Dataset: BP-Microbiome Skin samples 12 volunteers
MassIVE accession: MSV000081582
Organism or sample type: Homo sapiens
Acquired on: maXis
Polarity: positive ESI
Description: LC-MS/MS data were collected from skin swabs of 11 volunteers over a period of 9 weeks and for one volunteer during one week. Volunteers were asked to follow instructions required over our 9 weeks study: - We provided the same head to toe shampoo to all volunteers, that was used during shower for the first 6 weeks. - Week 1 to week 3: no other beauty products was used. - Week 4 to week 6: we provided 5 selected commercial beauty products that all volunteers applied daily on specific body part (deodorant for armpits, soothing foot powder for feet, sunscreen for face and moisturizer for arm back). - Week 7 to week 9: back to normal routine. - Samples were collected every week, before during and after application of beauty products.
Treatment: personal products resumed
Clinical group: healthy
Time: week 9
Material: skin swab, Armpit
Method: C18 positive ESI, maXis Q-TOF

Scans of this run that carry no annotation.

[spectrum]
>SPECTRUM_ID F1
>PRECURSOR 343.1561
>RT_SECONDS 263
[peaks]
Masse 130.049, Int. 33
Masse 133.097, Int. 33
Masse 147.004, Int. 51
Masse 163.075, Int. 100
Masse 165.089, Int. 37
Masse 203.070, Int. 36
Masse 271.165, Int. 33
Masse 300.912, Int. 58
Masse 327.194, Int. 48
Masse 333.118, Int. 47

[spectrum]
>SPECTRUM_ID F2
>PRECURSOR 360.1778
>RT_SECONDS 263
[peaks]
Masse 105.035, Int. 89
Masse 139.115, Int. 43
Masse 160.118, Int. 48
Masse 163.077, Int. 100
Masse 279.211, Int. 43
Masse 298.218, Int. 56
Masse 325.223, Int. 45
Masse 327.213, Int. 49
Masse 341.214, Int. 48
Masse 346.034, Int. 43

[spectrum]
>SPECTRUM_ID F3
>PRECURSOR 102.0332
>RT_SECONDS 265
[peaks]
Masse 79.022, Int. 29
Masse 88.024, Int. 100
Masse 97.028, Int. 45

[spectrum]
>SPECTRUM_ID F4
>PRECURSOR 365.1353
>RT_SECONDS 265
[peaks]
Masse 93.072, Int. 32
Masse 163.078, Int. 31
Masse 164.941, Int. 25
Masse 167.087, Int. 36
Masse 233.075, Int. 34
Masse 264.952, Int. 27
Masse 279.048, Int. 25
Masse 318.150, Int. 30
Masse 363.223, Int. 27
Masse 365.134, Int. 100

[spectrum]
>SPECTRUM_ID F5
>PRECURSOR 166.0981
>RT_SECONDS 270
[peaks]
Masse 85.091, Int. 35
Masse 107.047, Int. 98
Masse 107.065, Int. 64
Masse 120.047, Int. 52
Masse 130.966, Int. 45
Masse 149.060, Int. 71
Masse 150.012, Int. 60
Masse 151.091, Int. 44
Masse 166.101, Int. 100

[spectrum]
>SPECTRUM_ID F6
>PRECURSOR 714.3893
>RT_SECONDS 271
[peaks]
Masse 155.072, Int. 62
Masse 235.115, Int. 44
Masse 312.185, Int. 44
Masse 335.207, Int. 46
Masse 345.202, Int. 49
Masse 426.107, Int. 46
Masse 445.176, Int. 45
Masse 521.260, Int. 50
Masse 594.167, Int. 46
Masse 714.384, Int. 100

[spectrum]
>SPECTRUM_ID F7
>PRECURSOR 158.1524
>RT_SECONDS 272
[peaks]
Masse 97.970, Int. 69
Masse 102.089, Int. 29
Masse 113.963, Int. 30
Masse 116.962, Int. 38
Masse 138.986, Int. 22
Masse 158.152, Int. 100

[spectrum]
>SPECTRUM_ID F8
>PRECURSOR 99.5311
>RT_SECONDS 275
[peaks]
Masse 80.992, Int. 37
Masse 88.022, Int. 48
Masse 97.026, Int. 100
Masse 98.027, Int. 53

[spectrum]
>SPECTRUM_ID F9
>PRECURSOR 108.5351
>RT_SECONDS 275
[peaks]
Masse 95.013, Int. 38
Masse 98.512, Int. 100
Masse 99.526, Int. 57
Masse 100.076, Int. 19
Masse 106.521, Int. 42

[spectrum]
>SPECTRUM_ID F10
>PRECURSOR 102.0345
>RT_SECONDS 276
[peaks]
Masse 79.018, Int. 40
Masse 88.024, Int. 100
Masse 94.045, Int. 44
Masse 97.033, Int. 35

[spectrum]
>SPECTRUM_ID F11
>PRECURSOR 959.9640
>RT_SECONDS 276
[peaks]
Masse 212.769, Int. 42
Masse 235.125, Int. 38
Masse 313.106, Int. 41
Masse 334.094, Int. 42
Masse 346.078, Int. 40
Masse 353.234, Int. 46
Masse 728.129, Int. 41
Masse 882.571, Int. 48
Masse 958.010, Int. 38
Masse 959.964, Int. 100

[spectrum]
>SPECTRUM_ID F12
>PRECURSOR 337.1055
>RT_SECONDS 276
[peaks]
Masse 101.059, Int. 100
Masse 114.067, Int. 89
Masse 127.145, Int. 66
Masse 136.084, Int. 69
Masse 151.112, Int. 86
Masse 174.058, Int. 60
Masse 195.030, Int. 67
Masse 216.193, Int. 83
Masse 225.084, Int. 81
Masse 299.098, Int. 81

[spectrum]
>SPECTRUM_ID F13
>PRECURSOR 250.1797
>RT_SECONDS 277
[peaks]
Masse 101.060, Int. 59
Masse 105.030, Int. 47
Masse 131.046, Int. 35
Masse 131.069, Int. 50
Masse 173.154, Int. 45
Masse 211.025, Int. 36
Masse 232.918, Int. 53
Masse 233.117, Int. 55
Masse 235.128, Int. 44
Masse 250.182, Int. 100

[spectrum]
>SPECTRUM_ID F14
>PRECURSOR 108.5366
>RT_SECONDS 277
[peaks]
Masse 97.514, Int. 21
Masse 98.514, Int. 100
Masse 105.010, Int. 15

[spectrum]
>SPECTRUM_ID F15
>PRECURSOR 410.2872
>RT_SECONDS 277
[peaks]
Masse 144.100, Int. 16
Masse 201.053, Int. 11
Masse 249.189, Int. 18
Masse 249.217, Int. 12
Masse 250.194, Int. 14
Masse 267.127, Int. 15
Masse 362.023, Int. 11
Masse 387.123, Int. 12
Masse 408.250, Int. 11
Masse 410.290, Int. 100

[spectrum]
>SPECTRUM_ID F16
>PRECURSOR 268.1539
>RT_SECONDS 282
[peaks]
Masse 153.091, Int. 42
Masse 177.053, Int. 100
Masse 191.039, Int. 18
Masse 232.165, Int. 38
Masse 249.029, Int. 15
Masse 249.145, Int. 38
Masse 250.934, Int. 40

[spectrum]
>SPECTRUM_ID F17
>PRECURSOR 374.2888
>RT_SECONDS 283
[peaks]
Masse 94.064, Int. 41
Masse 249.217, Int. 38
Masse 264.884, Int. 39
Masse 295.116, Int. 46
Masse 295.202, Int. 36
Masse 335.160, Int. 37
Masse 337.190, Int. 46
Masse 340.230, Int. 40
Masse 372.192, Int. 49
Masse 374.289, Int. 100

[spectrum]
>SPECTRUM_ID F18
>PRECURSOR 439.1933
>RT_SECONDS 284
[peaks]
Masse 95.081, Int. 33
Masse 151.071, Int. 32
Masse 161.103, Int. 30
Masse 203.101, Int. 30
Masse 226.117, Int. 33
Masse 295.239, Int. 40
Masse 297.131, Int. 32
Masse 337.026, Int. 30
Masse 423.342, Int. 31
Masse 439.193, Int. 100

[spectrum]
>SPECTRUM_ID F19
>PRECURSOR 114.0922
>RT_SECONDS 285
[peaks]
Masse 94.922, Int. 6
Masse 114.091, Int. 100

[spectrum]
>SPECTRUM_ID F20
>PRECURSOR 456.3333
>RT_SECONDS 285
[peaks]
Masse 99.075, Int. 24
Masse 139.075, Int. 32
Masse 145.048, Int. 26
Masse 193.086, Int. 28
Masse 221.090, Int. 26
Masse 221.158, Int. 25
Masse 231.176, Int. 29
Masse 441.171, Int. 25
Masse 442.274, Int. 28
Masse 456.336, Int. 100

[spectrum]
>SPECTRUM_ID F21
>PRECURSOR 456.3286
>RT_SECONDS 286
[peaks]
Masse 121.100, Int. 35
Masse 217.194, Int. 24
Masse 269.194, Int. 23
Masse 305.016, Int. 26
Masse 328.206, Int. 26
Masse 332.969, Int. 20
Masse 351.980, Int. 29
Masse 365.131, Int. 25
Masse 433.087, Int. 22
Masse 456.330, Int. 100

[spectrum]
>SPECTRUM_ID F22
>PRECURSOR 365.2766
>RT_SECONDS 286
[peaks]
Masse 168.001, Int. 91
Masse 227.152, Int. 77
Masse 240.235, Int. 100
Masse 289.093, Int. 88
Masse 291.253, Int. 59
Masse 296.850, Int. 70
Masse 331.180, Int. 80
Masse 347.178, Int. 57
Masse 347.211, Int. 72
Masse 363.247, Int. 67

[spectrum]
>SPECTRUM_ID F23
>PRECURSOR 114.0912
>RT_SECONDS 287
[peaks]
Masse 96.086, Int. 11
Masse 114.092, Int. 100

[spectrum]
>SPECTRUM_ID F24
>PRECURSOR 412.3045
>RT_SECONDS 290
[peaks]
Masse 91.056, Int. 36
Masse 99.079, Int. 36
Masse 105.073, Int. 41
Masse 119.087, Int. 56
Masse 123.134, Int. 43
Masse 189.126, Int. 63
Masse 278.939, Int. 36
Masse 350.910, Int. 43
Masse 396.287, Int. 36
Masse 412.306, Int. 100

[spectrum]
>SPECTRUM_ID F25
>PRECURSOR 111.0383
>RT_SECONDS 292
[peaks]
Masse 79.514, Int. 48
Masse 88.024, Int. 33
Masse 98.509, Int. 100
Masse 99.529, Int. 60

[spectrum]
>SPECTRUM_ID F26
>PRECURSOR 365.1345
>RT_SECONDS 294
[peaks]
Masse 140.064, Int. 21
Masse 179.106, Int. 15
Masse 196.094, Int. 15
Masse 214.111, Int. 20
Masse 255.193, Int. 14
Masse 288.822, Int. 23
Masse 345.228, Int. 16
Masse 349.258, Int. 16
Masse 363.246, Int. 20
Masse 365.134, Int. 100

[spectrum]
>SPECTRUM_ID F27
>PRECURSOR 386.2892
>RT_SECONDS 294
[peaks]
Masse 107.084, Int. 74
Masse 133.095, Int. 100
Masse 139.045, Int. 57
Masse 181.123, Int. 49
Masse 183.205, Int. 48
Masse 186.084, Int. 68
Masse 318.139, Int. 51
Masse 330.070, Int. 53
Masse 367.261, Int. 46
Masse 386.284, Int. 87

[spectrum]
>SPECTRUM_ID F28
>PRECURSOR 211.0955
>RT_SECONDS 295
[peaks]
Masse 87.044, Int. 44
Masse 105.034, Int. 55
Masse 113.065, Int. 13
Masse 175.072, Int. 30
Masse 180.190, Int. 5
Masse 188.965, Int. 40
Masse 194.048, Int. 37
Masse 195.121, Int. 100
Masse 196.122, Int. 33

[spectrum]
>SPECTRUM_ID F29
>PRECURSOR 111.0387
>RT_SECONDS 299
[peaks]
Masse 88.022, Int. 100
Masse 96.008, Int. 89
Masse 97.031, Int. 76

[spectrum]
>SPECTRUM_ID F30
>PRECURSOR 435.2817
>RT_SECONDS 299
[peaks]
Masse 139.049, Int. 52
Masse 140.055, Int. 45
Masse 185.107, Int. 61
Masse 207.136, Int. 52
Masse 279.138, Int. 60
Masse 362.106, Int. 41
Masse 375.117, Int. 42
Masse 407.404, Int. 37
Masse 430.258, Int. 39
Masse 435.281, Int. 100

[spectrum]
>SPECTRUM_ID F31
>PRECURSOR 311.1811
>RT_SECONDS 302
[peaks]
Masse 153.059, Int. 64
Masse 163.116, Int. 80
Masse 175.138, Int. 63
Masse 204.066, Int. 71
Masse 245.080, Int. 100
Masse 255.128, Int. 80
Masse 264.977, Int. 72
Masse 284.950, Int. 67
Masse 294.224, Int. 60
Masse 295.215, Int. 67

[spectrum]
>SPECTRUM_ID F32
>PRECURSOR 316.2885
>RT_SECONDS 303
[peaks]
Masse 93.068, Int. 44
Masse 111.045, Int. 43
Masse 121.101, Int. 38
Masse 149.058, Int. 100
Masse 185.112, Int. 56
Masse 239.015, Int. 38
Masse 245.070, Int. 41
Masse 280.195, Int. 40
Masse 280.821, Int. 40
Masse 297.212, Int. 38

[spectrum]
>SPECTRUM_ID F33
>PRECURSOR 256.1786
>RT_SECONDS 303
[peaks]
Masse 141.089, Int. 36
Masse 163.077, Int. 55
Masse 163.166, Int. 47
Masse 179.021, Int. 30
Masse 219.211, Int. 47
Masse 239.158, Int. 100
Masse 254.242, Int. 46

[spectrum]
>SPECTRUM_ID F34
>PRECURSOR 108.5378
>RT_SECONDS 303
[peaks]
Masse 87.004, Int. 52
Masse 98.513, Int. 100

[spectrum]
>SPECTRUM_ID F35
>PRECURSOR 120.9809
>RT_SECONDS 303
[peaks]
Masse 85.205, Int. 20
Masse 94.727, Int. 28
Masse 99.531, Int. 100
Masse 108.542, Int. 24
Masse 111.038, Int. 28
Masse 111.260, Int. 9
Masse 112.111, Int. 6

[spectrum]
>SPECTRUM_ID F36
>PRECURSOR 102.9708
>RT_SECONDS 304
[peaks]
Masse 79.019, Int. 55
Masse 84.959, Int. 66
Masse 88.025, Int. 100
Masse 97.028, Int. 61
Masse 100.033, Int. 41

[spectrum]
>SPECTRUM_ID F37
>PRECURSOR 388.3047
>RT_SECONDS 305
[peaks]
Masse 115.086, Int. 22
Masse 277.218, Int. 32
Masse 290.941, Int. 36
Masse 333.241, Int. 31
Masse 337.092, Int. 25
Masse 345.003, Int. 25
Masse 348.817, Int. 26
Masse 359.241, Int. 23
Masse 386.072, Int. 26
Masse 388.310, Int. 100

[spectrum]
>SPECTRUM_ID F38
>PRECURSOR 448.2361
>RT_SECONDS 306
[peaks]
Masse 99.047, Int. 27
Masse 113.132, Int. 27
Masse 133.065, Int. 100
Masse 134.069, Int. 26
Masse 279.133, Int. 28
Masse 297.129, Int. 80
Masse 297.166, Int. 23
Masse 298.132, Int. 28
Masse 303.057, Int. 29
Masse 429.261, Int. 24

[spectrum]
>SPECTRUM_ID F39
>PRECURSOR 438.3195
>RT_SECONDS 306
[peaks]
Masse 115.107, Int. 38
Masse 127.116, Int. 33
Masse 223.146, Int. 33
Masse 235.134, Int. 34
Masse 253.092, Int. 40
Masse 308.899, Int. 33
Masse 422.238, Int. 38
Masse 428.199, Int. 50
Masse 436.288, Int. 96
Masse 438.321, Int. 100

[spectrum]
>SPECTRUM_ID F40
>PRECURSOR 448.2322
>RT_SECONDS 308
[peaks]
Masse 129.071, Int. 42
Masse 133.064, Int. 100
Masse 195.132, Int. 48
Masse 229.098, Int. 52
Masse 275.249, Int. 45
Masse 297.138, Int. 73
Masse 309.165, Int. 47
Masse 334.843, Int. 47
Masse 414.331, Int. 50
Masse 443.960, Int. 61

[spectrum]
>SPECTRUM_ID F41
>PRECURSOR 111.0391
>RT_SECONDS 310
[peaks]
Masse 79.018, Int. 99
Masse 88.024, Int. 100
Masse 97.026, Int. 69
Masse 100.041, Int. 92
Masse 106.031, Int. 49

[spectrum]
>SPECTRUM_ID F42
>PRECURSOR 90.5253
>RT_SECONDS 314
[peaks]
Masse 79.023, Int. 100
Masse 88.024, Int. 87

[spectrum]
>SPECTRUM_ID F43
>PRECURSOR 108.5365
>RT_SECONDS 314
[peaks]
Masse 86.437, Int. 8
Masse 97.515, Int. 100
Masse 98.013, Int. 47
Masse 98.512, Int. 51
Masse 99.711, Int. 8
Masse 100.309, Int. 32
Masse 106.636, Int. 13
Masse 106.761, Int. 19

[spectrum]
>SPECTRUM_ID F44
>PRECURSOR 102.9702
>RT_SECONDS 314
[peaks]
Masse 79.018, Int. 100
Masse 97.029, Int. 86
Masse 100.108, Int. 18

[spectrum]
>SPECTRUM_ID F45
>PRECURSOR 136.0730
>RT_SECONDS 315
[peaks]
Masse 95.087, Int. 41
Masse 101.107, Int. 4
Masse 136.071, Int. 100

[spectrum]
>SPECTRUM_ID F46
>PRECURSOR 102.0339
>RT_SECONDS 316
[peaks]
Masse 79.015, Int. 50
Masse 81.060, Int. 25
Masse 87.903, Int. 33
Masse 88.022, Int. 100
Masse 97.030, Int. 70
Masse 100.035, Int. 54

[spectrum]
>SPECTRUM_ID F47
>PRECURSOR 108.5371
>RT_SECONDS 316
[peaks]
Masse 86.023, Int. 76
Masse 93.061, Int. 81
Masse 96.010, Int. 100
Masse 98.017, Int. 64

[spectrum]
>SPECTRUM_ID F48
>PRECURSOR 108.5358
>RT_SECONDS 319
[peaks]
Masse 87.007, Int. 100
Masse 96.016, Int. 93
Masse 97.029, Int. 75
Masse 98.017, Int. 88
Masse 107.018, Int. 85

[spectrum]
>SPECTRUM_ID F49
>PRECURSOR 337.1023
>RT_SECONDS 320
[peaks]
Masse 111.045, Int. 64
Masse 135.005, Int. 59
Masse 158.070, Int. 72
Masse 202.988, Int. 69
Masse 226.215, Int. 83
Masse 236.972, Int. 68
Masse 240.909, Int. 62
Masse 250.805, Int. 67
Masse 284.209, Int. 100
Masse 335.223, Int. 71

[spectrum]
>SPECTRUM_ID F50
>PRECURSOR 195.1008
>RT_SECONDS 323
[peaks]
Masse 95.052, Int. 40
Masse 149.059, Int. 36
Masse 152.966, Int. 46
Masse 167.072, Int. 92
Masse 167.126, Int. 21
Masse 168.078, Int. 55
Masse 179.093, Int. 46
Masse 195.099, Int. 100

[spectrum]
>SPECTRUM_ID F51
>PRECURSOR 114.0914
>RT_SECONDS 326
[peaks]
Masse 100.015, Int. 5
Masse 114.092, Int. 100

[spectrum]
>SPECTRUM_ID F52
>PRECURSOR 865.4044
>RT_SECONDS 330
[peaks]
Masse 117.086, Int. 58
Masse 140.069, Int. 48
Masse 173.081, Int. 49
Masse 230.907, Int. 48
Masse 393.005, Int. 48
Masse 401.428, Int. 66
Masse 502.895, Int. 52
Masse 547.262, Int. 48
Masse 782.976, Int. 48
Masse 865.394, Int. 100

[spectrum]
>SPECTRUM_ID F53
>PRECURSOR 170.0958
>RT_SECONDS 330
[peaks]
Masse 133.970, Int. 46
Masse 170.097, Int. 100

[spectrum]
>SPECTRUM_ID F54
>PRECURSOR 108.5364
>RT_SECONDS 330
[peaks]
Masse 90.526, Int. 20
Masse 97.512, Int. 43
Masse 98.512, Int. 100

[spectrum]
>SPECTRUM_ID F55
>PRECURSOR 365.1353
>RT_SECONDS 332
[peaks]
Masse 111.084, Int. 45
Masse 140.081, Int. 37
Masse 143.992, Int. 31
Masse 226.087, Int. 45
Masse 277.178, Int. 31
Masse 293.166, Int. 31
Masse 296.861, Int. 39
Masse 345.313, Int. 32
Masse 347.318, Int. 33
Masse 365.133, Int. 100

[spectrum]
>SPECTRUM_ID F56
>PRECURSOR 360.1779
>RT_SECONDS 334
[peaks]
Masse 105.041, Int. 30
Masse 109.097, Int. 43
Masse 148.085, Int. 51
Masse 163.076, Int. 100
Masse 221.111, Int. 39
Masse 325.205, Int. 32
Masse 341.133, Int. 98
Masse 342.129, Int. 31
Masse 343.130, Int. 39
Masse 358.247, Int. 34

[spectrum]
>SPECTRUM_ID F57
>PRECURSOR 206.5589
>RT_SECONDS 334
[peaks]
Masse 105.032, Int. 100
Masse 109.140, Int. 5
Masse 161.003, Int. 56
Masse 165.115, Int. 50
Masse 171.097, Int. 17
Masse 178.997, Int. 31
Masse 195.049, Int. 82
Masse 197.006, Int. 47
Masse 204.055, Int. 56

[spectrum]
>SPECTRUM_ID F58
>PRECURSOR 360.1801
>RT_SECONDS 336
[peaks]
Masse 136.920, Int. 80
Masse 154.927, Int. 64
Masse 163.076, Int. 97
Masse 164.071, Int. 36
Masse 173.118, Int. 38
Masse 190.952, Int. 77
Masse 247.169, Int. 43
Masse 252.858, Int. 35
Masse 341.128, Int. 100
Masse 342.127, Int. 35

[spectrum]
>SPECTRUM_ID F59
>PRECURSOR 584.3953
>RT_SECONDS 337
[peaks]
Masse 149.067, Int. 12
Masse 190.951, Int. 12
Masse 284.185, Int. 100
Masse 285.191, Int. 21
Masse 286.186, Int. 12
Masse 298.160, Int. 10
Masse 302.227, Int. 13
Masse 446.288, Int. 12
Masse 567.408, Int. 10
Masse 582.038, Int. 12

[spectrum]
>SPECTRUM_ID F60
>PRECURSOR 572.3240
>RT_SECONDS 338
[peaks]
Masse 120.958, Int. 36
Masse 173.071, Int. 27
Masse 289.145, Int. 100
Masse 290.146, Int. 44
Masse 311.124, Int. 23
Masse 320.184, Int. 25
Masse 372.073, Int. 33
Masse 402.221, Int. 22
Masse 424.275, Int. 31
Masse 557.324, Int. 25

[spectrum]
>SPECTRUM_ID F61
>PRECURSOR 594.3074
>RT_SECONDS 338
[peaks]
Masse 183.119, Int. 15
Masse 262.105, Int. 15
Masse 289.146, Int. 28
Masse 311.127, Int. 100
Masse 312.127, Int. 22
Masse 313.130, Int. 18
Masse 315.157, Int. 15
Masse 329.132, Int. 17
Masse 337.102, Int. 44
Masse 389.266, Int. 16

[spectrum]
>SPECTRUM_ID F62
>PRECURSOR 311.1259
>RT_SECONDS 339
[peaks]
Masse 111.078, Int. 41
Masse 140.078, Int. 32
Masse 142.935, Int. 18
Masse 192.148, Int. 23
Masse 251.138, Int. 33
Masse 254.051, Int. 4
Masse 256.898, Int. 45
Masse 270.239, Int. 26
Masse 311.126, Int. 100

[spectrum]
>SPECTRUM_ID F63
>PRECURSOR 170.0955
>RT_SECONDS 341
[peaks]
Masse 150.932, Int. 26
Masse 151.979, Int. 46
Masse 170.094, Int. 100

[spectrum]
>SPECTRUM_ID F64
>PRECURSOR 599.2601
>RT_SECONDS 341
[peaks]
Masse 145.099, Int. 60
Masse 255.196, Int. 43
Masse 311.126, Int. 100
Masse 312.134, Int. 42
Masse 314.131, Int. 41
Masse 377.225, Int. 40
Masse 393.150, Int. 55
Masse 448.091, Int. 43
Masse 525.327, Int. 45
Masse 561.410, Int. 40

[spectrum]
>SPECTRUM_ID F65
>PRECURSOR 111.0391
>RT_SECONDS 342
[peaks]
Masse 74.977, Int. 60
Masse 87.018, Int. 100
Masse 88.024, Int. 85
Masse 96.006, Int. 81
Masse 97.026, Int. 21
Masse 99.013, Int. 79

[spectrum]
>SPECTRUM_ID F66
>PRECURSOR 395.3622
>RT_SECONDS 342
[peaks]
Masse 123.114, Int. 30
Masse 125.096, Int. 30
Masse 197.204, Int. 58
Masse 198.182, Int. 54
Masse 225.045, Int. 25
Masse 337.103, Int. 25
Masse 375.197, Int. 29
Masse 377.268, Int. 27
Masse 377.345, Int. 25
Masse 395.363, Int. 100

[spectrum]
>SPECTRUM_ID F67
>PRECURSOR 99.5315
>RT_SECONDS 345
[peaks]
Masse 88.024, Int. 100
Masse 97.030, Int. 48
Masse 99.528, Int. 42

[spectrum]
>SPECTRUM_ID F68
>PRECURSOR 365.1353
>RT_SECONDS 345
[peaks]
Masse 123.114, Int. 38
Masse 135.119, Int. 37
Masse 220.945, Int. 59
Masse 221.028, Int. 37
Masse 237.153, Int. 53
Masse 260.175, Int. 42
Masse 271.021, Int. 45
Masse 299.180, Int. 40
Masse 363.246, Int. 42
Masse 365.133, Int. 100

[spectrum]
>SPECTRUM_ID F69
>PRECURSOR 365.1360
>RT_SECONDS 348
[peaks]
Masse 90.974, Int. 100
Masse 136.072, Int. 49
Masse 175.014, Int. 48
Masse 209.109, Int. 41
Masse 231.142, Int. 52
Masse 283.047, Int. 59
Masse 283.231, Int. 44
Masse 289.038, Int. 47
Masse 345.191, Int. 62
Masse 359.244, Int. 42

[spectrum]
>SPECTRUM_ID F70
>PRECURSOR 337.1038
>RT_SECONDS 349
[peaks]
Masse 80.952, Int. 28
Masse 87.046, Int. 32
Masse 132.836, Int. 27
Masse 242.924, Int. 20
Masse 275.150, Int. 20
Masse 316.927, Int. 17
Masse 317.993, Int. 21
Masse 320.294, Int. 20
Masse 335.196, Int. 30
Masse 337.106, Int. 100

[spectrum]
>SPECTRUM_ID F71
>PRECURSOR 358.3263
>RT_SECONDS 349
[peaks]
Masse 105.034, Int. 54
Masse 109.101, Int. 49
Masse 112.075, Int. 46
Masse 163.074, Int. 100
Masse 181.128, Int. 57
Masse 223.901, Int. 50
Masse 229.041, Int. 39
Masse 256.277, Int. 46
Masse 322.313, Int. 49
Masse 341.247, Int. 52

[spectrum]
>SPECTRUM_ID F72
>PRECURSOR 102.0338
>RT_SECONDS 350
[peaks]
Masse 79.020, Int. 100
Masse 88.020, Int. 43
Masse 97.027, Int. 44

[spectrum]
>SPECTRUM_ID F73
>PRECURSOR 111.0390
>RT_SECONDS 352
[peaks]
Masse 79.015, Int. 54
Masse 88.020, Int. 56
Masse 91.027, Int. 58
Masse 96.012, Int. 100
Masse 97.029, Int. 98
Masse 99.016, Int. 59
Masse 99.096, Int. 14
Masse 107.014, Int. 61

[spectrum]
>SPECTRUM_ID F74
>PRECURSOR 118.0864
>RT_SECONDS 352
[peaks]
Masse 118.033, Int. 18
Masse 118.088, Int. 100

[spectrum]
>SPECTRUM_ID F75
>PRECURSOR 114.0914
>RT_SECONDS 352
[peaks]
Masse 98.885, Int. 14
Masse 114.091, Int. 100

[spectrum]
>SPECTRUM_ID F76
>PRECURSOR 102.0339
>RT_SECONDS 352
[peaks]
Masse 79.017, Int. 88
Masse 84.959, Int. 27
Masse 88.025, Int. 100
Masse 90.003, Int. 13
Masse 97.025, Int. 39
Masse 97.883, Int. 13
Masse 100.037, Int. 32

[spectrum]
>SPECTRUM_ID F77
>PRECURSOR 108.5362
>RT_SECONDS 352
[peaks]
Masse 96.002, Int. 10
Masse 98.513, Int. 100
Masse 99.907, Int. 22
Masse 105.041, Int. 10

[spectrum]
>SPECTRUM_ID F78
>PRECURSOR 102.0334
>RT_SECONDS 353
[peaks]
Masse 79.022, Int. 67
Masse 88.024, Int. 100
Masse 97.028, Int. 75
Masse 100.031, Int. 78

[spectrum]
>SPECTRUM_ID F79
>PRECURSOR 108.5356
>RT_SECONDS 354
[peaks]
Masse 87.499, Int. 37
Masse 91.028, Int. 51
Masse 92.047, Int. 29
Masse 96.004, Int. 44
Masse 97.512, Int. 32
Masse 98.512, Int. 100
Masse 98.527, Int. 15

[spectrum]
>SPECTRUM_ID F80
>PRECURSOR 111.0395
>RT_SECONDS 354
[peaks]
Masse 87.005, Int. 100
Masse 88.657, Int. 24
Masse 89.504, Int. 26
Masse 98.513, Int. 96
Masse 99.513, Int. 48
Masse 99.535, Int. 66
Masse 108.645, Int. 37
Masse 108.663, Int. 24
Masse 108.839, Int. 18
Masse 109.517, Int. 66

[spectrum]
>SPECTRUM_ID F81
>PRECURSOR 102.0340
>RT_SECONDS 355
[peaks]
Masse 87.797, Int. 61
Masse 88.023, Int. 100
Masse 90.531, Int. 43
Masse 97.027, Int. 59
Masse 97.051, Int. 75
Masse 99.533, Int. 55

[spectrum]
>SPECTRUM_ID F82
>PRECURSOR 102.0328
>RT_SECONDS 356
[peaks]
Masse 79.016, Int. 76
Masse 88.026, Int. 100
Masse 97.029, Int. 54

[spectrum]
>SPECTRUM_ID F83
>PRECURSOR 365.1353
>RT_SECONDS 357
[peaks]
Masse 184.005, Int. 97
Masse 199.031, Int. 100
Masse 223.137, Int. 82
Masse 233.068, Int. 67
Masse 241.152, Int. 84
Masse 316.984, Int. 78
Masse 348.247, Int. 72
Masse 350.180, Int. 90
Masse 351.841, Int. 75
Masse 363.325, Int. 63

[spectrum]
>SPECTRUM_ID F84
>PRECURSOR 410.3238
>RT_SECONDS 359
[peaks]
Masse 98.023, Int. 48
Masse 99.083, Int. 57
Masse 122.077, Int. 45
Masse 180.150, Int. 46
Masse 199.149, Int. 49
Masse 352.247, Int. 47
Masse 363.261, Int. 45
Masse 367.144, Int. 48
Masse 395.298, Int. 58
Masse 410.321, Int. 100

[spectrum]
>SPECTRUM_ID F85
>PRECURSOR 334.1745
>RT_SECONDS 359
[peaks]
Masse 96.041, Int. 13
Masse 123.114, Int. 21
Masse 149.062, Int. 41
Masse 150.081, Int. 18
Masse 174.092, Int. 15
Masse 204.904, Int. 14
Masse 253.213, Int. 100
Masse 253.262, Int. 14
Masse 254.213, Int. 57
Masse 300.226, Int. 15

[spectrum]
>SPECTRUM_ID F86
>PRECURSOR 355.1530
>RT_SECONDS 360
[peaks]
Masse 133.100, Int. 19
Masse 142.943, Int. 25
Masse 149.130, Int. 17
Masse 154.929, Int. 16
Masse 156.141, Int. 16
Masse 161.136, Int. 22
Masse 185.093, Int. 18
Masse 204.108, Int. 22
Masse 263.236, Int. 16
Masse 355.153, Int. 100

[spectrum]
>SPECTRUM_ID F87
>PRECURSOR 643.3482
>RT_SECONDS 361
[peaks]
Masse 167.108, Int. 22
Masse 215.110, Int. 24
Masse 248.261, Int. 21
Masse 251.176, Int. 18
Masse 253.212, Int. 100
Masse 254.218, Int. 31
Masse 295.198, Int. 30
Masse 297.200, Int. 19
Masse 349.255, Int. 20
Masse 625.311, Int. 22

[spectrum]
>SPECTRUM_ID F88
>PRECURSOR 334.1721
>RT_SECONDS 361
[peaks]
Masse 148.030, Int. 9
Masse 149.059, Int. 17
Masse 151.059, Int. 12
Masse 253.213, Int. 100
Masse 254.216, Int. 14
Masse 255.225, Int. 10
Masse 256.867, Int. 10
Masse 267.085, Int. 11
Masse 296.337, Int. 10
Masse 319.295, Int. 12

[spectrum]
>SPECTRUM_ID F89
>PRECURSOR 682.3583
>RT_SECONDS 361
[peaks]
Masse 275.170, Int. 19
Masse 295.178, Int. 19
Masse 334.182, Int. 20
Masse 339.230, Int. 19
Masse 355.152, Int. 100
Masse 356.159, Int. 23
Masse 357.151, Int. 25
Masse 469.094, Int. 22
Masse 497.307, Int. 19
Masse 585.374, Int. 21

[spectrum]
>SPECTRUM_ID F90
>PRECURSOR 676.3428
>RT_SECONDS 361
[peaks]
Masse 199.126, Int. 28
Masse 253.213, Int. 100
Masse 254.213, Int. 41
Masse 333.163, Int. 34
Masse 339.150, Int. 28
Masse 349.134, Int. 25
Masse 367.147, Int. 55
Masse 385.151, Int. 27
Masse 579.359, Int. 46
Masse 580.361, Int. 24

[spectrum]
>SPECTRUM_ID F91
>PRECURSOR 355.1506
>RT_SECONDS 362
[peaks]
Masse 135.116, Int. 27
Masse 141.106, Int. 16
Masse 142.940, Int. 43
Masse 149.132, Int. 20
Masse 213.138, Int. 19
Masse 240.086, Int. 19
Masse 275.196, Int. 20
Masse 337.267, Int. 18
Masse 339.366, Int. 26
Masse 355.151, Int. 100

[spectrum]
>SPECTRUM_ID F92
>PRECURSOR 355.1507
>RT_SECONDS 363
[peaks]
Masse 80.949, Int. 13
Masse 123.116, Int. 13
Masse 129.004, Int. 12
Masse 153.126, Int. 14
Masse 199.025, Int. 13
Masse 263.224, Int. 15
Masse 310.155, Int. 10
Masse 313.212, Int. 13
Masse 337.165, Int. 10
Masse 355.154, Int. 100

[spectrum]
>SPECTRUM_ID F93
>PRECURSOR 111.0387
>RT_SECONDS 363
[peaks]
Masse 79.014, Int. 52
Masse 97.037, Int. 41
Masse 98.512, Int. 43
Masse 99.529, Int. 100
Masse 108.574, Int. 13
Masse 108.661, Int. 16

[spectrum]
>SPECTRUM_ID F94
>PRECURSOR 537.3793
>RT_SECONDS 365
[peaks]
Masse 93.068, Int. 49
Masse 133.091, Int. 52
Masse 146.106, Int. 59
Masse 221.140, Int. 58
Masse 245.142, Int. 57
Masse 279.184, Int. 50
Masse 399.260, Int. 64
Masse 401.205, Int. 54
Masse 405.336, Int. 56
Masse 528.877, Int. 100

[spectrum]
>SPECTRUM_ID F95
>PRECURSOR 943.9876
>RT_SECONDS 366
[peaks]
Masse 144.157, Int. 28
Masse 167.100, Int. 29
Masse 332.193, Int. 31
Masse 357.138, Int. 28
Masse 400.978, Int. 29
Masse 430.233, Int. 28
Masse 473.163, Int. 28
Masse 567.162, Int. 29
Masse 580.093, Int. 30
Masse 943.987, Int. 100

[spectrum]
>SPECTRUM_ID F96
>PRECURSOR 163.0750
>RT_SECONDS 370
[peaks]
Masse 100.883, Int. 32
Masse 103.053, Int. 72
Masse 105.034, Int. 100
Masse 116.067, Int. 26
Masse 163.077, Int. 57

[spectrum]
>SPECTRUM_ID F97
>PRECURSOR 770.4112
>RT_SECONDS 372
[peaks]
Masse 297.242, Int. 28
Masse 300.898, Int. 22
Masse 377.195, Int. 35
Masse 378.197, Int. 21
Masse 399.176, Int. 100
Masse 399.244, Int. 29
Masse 400.183, Int. 27
Masse 401.169, Int. 34
Masse 673.421, Int. 53
Masse 767.411, Int. 22

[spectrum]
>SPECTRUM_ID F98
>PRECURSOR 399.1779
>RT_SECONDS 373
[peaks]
Masse 142.939, Int. 30
Masse 210.127, Int. 19
Masse 308.299, Int. 15
Masse 310.302, Int. 15
Masse 351.185, Int. 16
Masse 352.047, Int. 15
Masse 380.324, Int. 17
Masse 382.883, Int. 17
Masse 383.234, Int. 15
Masse 399.179, Int. 100

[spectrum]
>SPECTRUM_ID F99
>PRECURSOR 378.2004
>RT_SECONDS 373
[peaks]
Masse 179.090, Int. 12
Masse 213.112, Int. 11
Masse 235.018, Int. 12
Masse 281.317, Int. 10
Masse 292.894, Int. 10
Masse 297.240, Int. 100
Masse 297.282, Int. 11
Masse 298.244, Int. 28
Masse 300.137, Int. 11
Masse 367.711, Int. 12

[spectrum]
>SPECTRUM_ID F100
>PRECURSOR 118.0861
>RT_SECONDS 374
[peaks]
Masse 118.039, Int. 24
Masse 118.086, Int. 100
Masse 118.110, Int. 17

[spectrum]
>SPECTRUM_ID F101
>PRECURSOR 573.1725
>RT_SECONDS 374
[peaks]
Masse 108.129, Int. 42
Masse 141.092, Int. 41
Masse 234.214, Int. 43
Masse 257.004, Int. 43
Masse 489.223, Int. 42
Masse 539.339, Int. 67
Masse 559.376, Int. 71
Masse 565.766, Int. 39
Masse 570.381, Int. 51
Masse 573.168, Int. 100

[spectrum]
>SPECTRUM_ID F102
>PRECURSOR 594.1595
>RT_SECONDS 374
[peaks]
Masse 193.053, Int. 26
Masse 371.242, Int. 26
Masse 381.178, Int. 25
Masse 399.172, Int. 25
Masse 410.258, Int. 26
Masse 413.288, Int. 27
Masse 461.155, Int. 26
Masse 533.859, Int. 25
Masse 577.135, Int. 100
Masse 579.146, Int. 47

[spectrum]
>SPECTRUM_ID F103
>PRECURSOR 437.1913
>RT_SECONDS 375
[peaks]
Masse 175.111, Int. 55
Masse 176.931, Int. 36
Masse 209.149, Int. 40
Masse 244.815, Int. 34
Masse 306.187, Int. 37
Masse 323.058, Int. 38
Masse 341.267, Int. 100
Masse 354.868, Int. 43
Masse 379.178, Int. 40
Masse 421.219, Int. 62

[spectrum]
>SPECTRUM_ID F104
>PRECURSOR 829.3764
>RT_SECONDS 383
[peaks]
Masse 367.292, Int. 12
Masse 385.291, Int. 22
Masse 430.319, Int. 13
Masse 467.249, Int. 20
Masse 487.233, Int. 100
Masse 488.235, Int. 32
Masse 489.224, Int. 15
Masse 531.253, Int. 20
Masse 532.267, Int. 16
Masse 671.256, Int. 13

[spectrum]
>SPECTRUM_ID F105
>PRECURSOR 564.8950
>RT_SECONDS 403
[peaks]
Masse 113.134, Int. 100
Masse 133.086, Int. 61
Masse 155.102, Int. 51
Masse 177.109, Int. 76
Masse 199.128, Int. 80
Masse 257.243, Int. 75
Masse 287.172, Int. 51
Masse 473.286, Int. 94
Masse 531.333, Int. 75
Masse 564.894, Int. 71

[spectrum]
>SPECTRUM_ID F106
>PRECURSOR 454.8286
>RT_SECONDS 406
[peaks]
Masse 89.059, Int. 100
Masse 133.086, Int. 55
Masse 133.113, Int. 33
Masse 134.090, Int. 42
Masse 155.097, Int. 35
Masse 177.109, Int. 58
Masse 186.125, Int. 55
Masse 221.140, Int. 67
Masse 257.247, Int. 35
Masse 362.222, Int. 57

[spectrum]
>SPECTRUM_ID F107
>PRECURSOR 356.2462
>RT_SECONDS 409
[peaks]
Masse 85.100, Int. 37
Masse 101.041, Int. 38
Masse 121.104, Int. 39
Masse 141.160, Int. 35
Masse 227.257, Int. 49
Masse 229.154, Int. 46
Masse 260.261, Int. 36
Masse 276.285, Int. 100
Masse 293.731, Int. 38
Masse 338.339, Int. 54

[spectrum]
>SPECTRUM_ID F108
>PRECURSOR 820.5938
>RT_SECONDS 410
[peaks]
Masse 89.060, Int. 100
Masse 127.150, Int. 85
Masse 134.088, Int. 94
Masse 213.231, Int. 92
Masse 297.192, Int. 85
Masse 322.204, Int. 82
Masse 367.878, Int. 86
Masse 534.897, Int. 85
Masse 647.475, Int. 83
Masse 794.997, Int. 86

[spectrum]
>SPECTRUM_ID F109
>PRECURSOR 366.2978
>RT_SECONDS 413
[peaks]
Masse 133.084, Int. 27
Masse 156.134, Int. 22
Masse 195.144, Int. 28
Masse 260.107, Int. 28
Masse 276.262, Int. 23
Masse 287.199, Int. 27
Masse 328.198, Int. 24
Masse 364.220, Int. 26
Masse 364.322, Int. 43
Masse 366.293, Int. 100

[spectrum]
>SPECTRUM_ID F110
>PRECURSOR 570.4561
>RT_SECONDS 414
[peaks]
Masse 133.086, Int. 100
Masse 184.213, Int. 36
Masse 227.027, Int. 34
Masse 274.093, Int. 34
Masse 371.215, Int. 35
Masse 487.356, Int. 34
Masse 490.310, Int. 35
Masse 553.432, Int. 80
Masse 554.445, Int. 46
Masse 570.458, Int. 65

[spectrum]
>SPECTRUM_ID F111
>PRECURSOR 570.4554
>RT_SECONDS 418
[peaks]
Masse 133.085, Int. 47
Masse 141.056, Int. 24
Masse 210.125, Int. 25
Masse 315.290, Int. 30
Masse 427.212, Int. 26
Masse 487.207, Int. 24
Masse 523.005, Int. 24
Masse 553.428, Int. 44
Masse 563.876, Int. 26
Masse 570.454, Int. 100

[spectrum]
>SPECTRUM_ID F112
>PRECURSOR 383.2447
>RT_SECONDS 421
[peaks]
Masse 107.072, Int. 100
Masse 117.091, Int. 17
Masse 140.071, Int. 18
Masse 147.049, Int. 16
Masse 175.027, Int. 24
Masse 197.221, Int. 20
Masse 274.162, Int. 19
Masse 303.291, Int. 18
Masse 325.245, Int. 15
Masse 364.224, Int. 16

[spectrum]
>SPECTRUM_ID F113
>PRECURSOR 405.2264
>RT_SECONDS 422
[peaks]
Masse 157.012, Int. 29
Masse 158.961, Int. 22
Masse 171.136, Int. 27
Masse 185.082, Int. 25
Masse 208.086, Int. 25
Masse 304.284, Int. 23
Masse 325.270, Int. 100
Masse 326.273, Int. 23
Masse 336.858, Int. 29
Masse 369.306, Int. 26

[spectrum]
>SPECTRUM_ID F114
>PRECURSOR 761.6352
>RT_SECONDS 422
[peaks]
Masse 279.204, Int. 14
Masse 285.165, Int. 15
Masse 337.106, Int. 15
Masse 339.032, Int. 15
Masse 369.876, Int. 17
Masse 392.312, Int. 100
Masse 392.414, Int. 13
Masse 393.318, Int. 44
Masse 708.481, Int. 13
Masse 725.638, Int. 15

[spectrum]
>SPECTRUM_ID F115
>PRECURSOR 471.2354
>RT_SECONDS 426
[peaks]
Masse 133.088, Int. 23
Masse 239.141, Int. 14
Masse 243.154, Int. 13
Masse 275.081, Int. 14
Masse 291.263, Int. 12
Masse 386.717, Int. 14
Masse 391.277, Int. 13
Masse 391.335, Int. 30
Masse 464.332, Int. 16
Masse 471.237, Int. 100

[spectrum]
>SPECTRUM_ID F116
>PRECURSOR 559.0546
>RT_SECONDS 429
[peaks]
Masse 85.102, Int. 69
Masse 124.080, Int. 53
Masse 133.084, Int. 58
Masse 140.072, Int. 60
Masse 155.102, Int. 59
Masse 177.115, Int. 100
Masse 221.137, Int. 53
Masse 274.178, Int. 53
Masse 349.765, Int. 53
Masse 488.968, Int. 55

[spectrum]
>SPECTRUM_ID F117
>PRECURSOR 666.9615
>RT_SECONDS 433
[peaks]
Masse 133.087, Int. 67
Masse 177.109, Int. 100
Masse 199.124, Int. 90
Masse 210.122, Int. 59
Masse 230.152, Int. 80
Masse 241.248, Int. 62
Masse 276.162, Int. 51
Masse 584.461, Int. 50
Masse 633.399, Int. 48
Masse 658.937, Int. 49

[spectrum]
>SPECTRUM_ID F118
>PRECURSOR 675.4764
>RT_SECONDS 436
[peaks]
Masse 117.093, Int. 31
Masse 133.085, Int. 42
Masse 318.203, Int. 31
Masse 409.325, Int. 30
Masse 441.267, Int. 32
Masse 667.460, Int. 44
Masse 667.965, Int. 46
Masse 669.960, Int. 32
Masse 672.483, Int. 68
Masse 675.469, Int. 100
